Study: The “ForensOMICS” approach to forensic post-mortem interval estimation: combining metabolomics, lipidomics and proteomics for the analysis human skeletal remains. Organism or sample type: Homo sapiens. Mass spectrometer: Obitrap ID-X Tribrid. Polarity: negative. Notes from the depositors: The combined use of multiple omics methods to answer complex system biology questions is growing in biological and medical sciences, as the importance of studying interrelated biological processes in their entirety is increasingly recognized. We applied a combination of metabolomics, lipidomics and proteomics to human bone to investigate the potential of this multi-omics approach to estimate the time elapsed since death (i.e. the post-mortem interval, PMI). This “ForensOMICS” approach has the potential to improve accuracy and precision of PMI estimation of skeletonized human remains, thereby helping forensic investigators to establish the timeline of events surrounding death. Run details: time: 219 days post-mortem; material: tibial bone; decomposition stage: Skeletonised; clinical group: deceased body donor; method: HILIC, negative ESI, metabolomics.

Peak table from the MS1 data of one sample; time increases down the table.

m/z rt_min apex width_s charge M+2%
903.606 4.28 6.2e4 7 1 -
781.484 4.28 4.7e4 4 1 -
867.602 4.28 4.7e4 6 1 -
783.571 4.28 4.5e4 5 - -
1068.728 4.28 4.5e4 9 1 -
605.334 4.28 3.2e4 9 - -
1131.955 4.28 3.1e4 6 - -
849.523 4.29 1.3e5 7 1 -
855.524 4.29 1.2e5 7 1 -
771.461 4.29 8.8e4 5 - -
531.437 4.29 7.5e4 8 1 -
541.481 4.29 6.2e4 8 1 -
774.462 4.29 4.8e4 4 - -
750.517 4.30 9.8e4 6 1 -
1101.909 4.30 5.9e4 8 - -
1132.726 4.30 3.1e4 5 - -
605.442 4.30 3.0e4 13 - -
642.475 4.31 3.7e4 8 - -
828.514 4.31 3.3e4 3 - -
667.412 4.32 3.1e4 6 - -
632.490 4.33 1.2e5 7 - -
863.479 4.33 5.1e4 6 1 -
807.582 4.34 1.5e5 7 1 22
1181.971 4.34 1.0e5 4 1 34
875.538 4.34 9.7e4 5 1 -
857.564 4.34 6.6e4 12 1 -
799.475 4.34 4.9e4 6 1 -
721.512 4.34 4.0e4 6 - -
797.477 4.34 4.0e4 7 - -
1102.912 4.34 3.6e4 8 - -
829.531 4.34 3.4e4 8 - -
794.516 4.34 3.3e4 4 - -
929.622 4.34 2.7e4 7 - -
546.393 4.34 2.7e4 4 - -
562.489 4.36 3.1e4 15 - -
628.458 4.37 6.3e4 6 1 -
1011.731 4.37 3.4e4 7 1 -
652.496 4.38 1.4e5 7 1 -
618.474 4.38 9.5e4 8 1 -
557.416 4.38 4.1e4 5 - -
